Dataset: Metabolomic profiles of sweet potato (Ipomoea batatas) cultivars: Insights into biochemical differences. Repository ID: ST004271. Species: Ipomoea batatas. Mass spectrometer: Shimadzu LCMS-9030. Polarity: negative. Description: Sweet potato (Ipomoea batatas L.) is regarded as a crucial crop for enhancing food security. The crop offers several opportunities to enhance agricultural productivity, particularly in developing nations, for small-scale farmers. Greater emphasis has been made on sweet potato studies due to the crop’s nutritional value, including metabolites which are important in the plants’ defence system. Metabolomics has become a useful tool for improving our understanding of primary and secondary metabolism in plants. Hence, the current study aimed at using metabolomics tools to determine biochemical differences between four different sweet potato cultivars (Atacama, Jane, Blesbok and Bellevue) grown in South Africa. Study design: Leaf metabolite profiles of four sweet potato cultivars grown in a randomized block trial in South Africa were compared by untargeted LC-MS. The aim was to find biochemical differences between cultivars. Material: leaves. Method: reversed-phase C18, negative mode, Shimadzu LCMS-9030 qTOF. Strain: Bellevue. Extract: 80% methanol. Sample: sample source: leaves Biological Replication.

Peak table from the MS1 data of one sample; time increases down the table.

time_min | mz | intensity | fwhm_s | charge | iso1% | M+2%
3.65 | 557.638 | 1.2e3 | 3 | - | - | -
3.65 | 475.620 | 1.1e3 | 3 | - | - | -
3.66 | 819.181 | 1.2e3 | 5 | - | - | -
3.66 | 543.047 | 1.2e3 | 3 | - | - | -
3.66 | 954.251 | 9.2e2 | 5 | - | - | -
3.66 | 482.125 | 3.4e3 | 6 | 2 | 47 | -
3.66 | 304.094 | 1.7e3 | 5 | - | - | -
3.66 | 657.188 | 1.4e3 | 2 | - | - | -
3.66 | 473.129 | 1.3e3 | 5 | - | - | -
3.66 | 319.140 | 1.0e3 | 3 | - | - | -
3.66 | 813.194 | 9.4e2 | 4 | - | - | -
3.66 | 899.226 | 9.0e2 | 6 | - | - | -
3.66 | 523.119 | 8.8e2 | 2 | - | - | -
3.67 | 911.192 | 3.5e3 | 3 | 1 | 44 | -
3.67 | 789.192 | 1.9e3 | 8 | - | - | -
3.67 | 835.212 | 1.7e3 | 3 | - | - | -
3.67 | 307.083 | 1.6e3 | 3 | - | - | -
3.67 | 807.180 | 1.2e3 | 2 | - | - | -
3.67 | 721.201 | 1.0e3 | 5 | - | - | -
3.67 | 755.281 | 8.7e2 | 2 | - | - | -
3.67 | 369.083 | 3.7e3 | 4 | - | - | -
3.67 | 553.098 | 2.7e3 | 2 | 1 | 32 | -
3.67 | 371.099 | 2.2e3 | 4 | 1 | 27 | -
3.67 | 577.134 | 1.5e3 | 5 | 1 | 27 | -
3.67 | 629.075 | 1.3e3 | 2 | - | - | -
3.67 | 818.174 | 1.2e3 | 3 | - | - | -
3.67 | 468.163 | 1.2e3 | 9 | - | - | -
3.67 | 839.191 | 1.1e3 | 3 | - | - | -
3.67 | 843.212 | 9.8e2 | 3 | - | - | -
3.67 | 401.089 | 9.2e2 | 4 | - | - | -
3.67 | 531.271 | 1.4e3 | 3 | - | - | -
3.68 | 693.133 | 2.7e3 | 6 | - | - | -
3.68 | 531.252 | 2.5e3 | 2 | - | - | -
3.68 | 857.204 | 1.6e3 | 4 | 1 | 43 | -
3.68 | 365.052 | 1.3e3 | 4 | - | - | -
3.68 | 841.207 | 3.6e3 | 4 | 1 | 56 | -
3.68 | 531.240 | 1.4e3 | 2 | - | - | -
3.68 | 445.172 | 1.1e3 | 5 | - | - | -
3.68 | 865.199 | 8.7e2 | 4 | - | - | -
3.68 | 625.859 | 1.8e3 | 2 | - | - | -
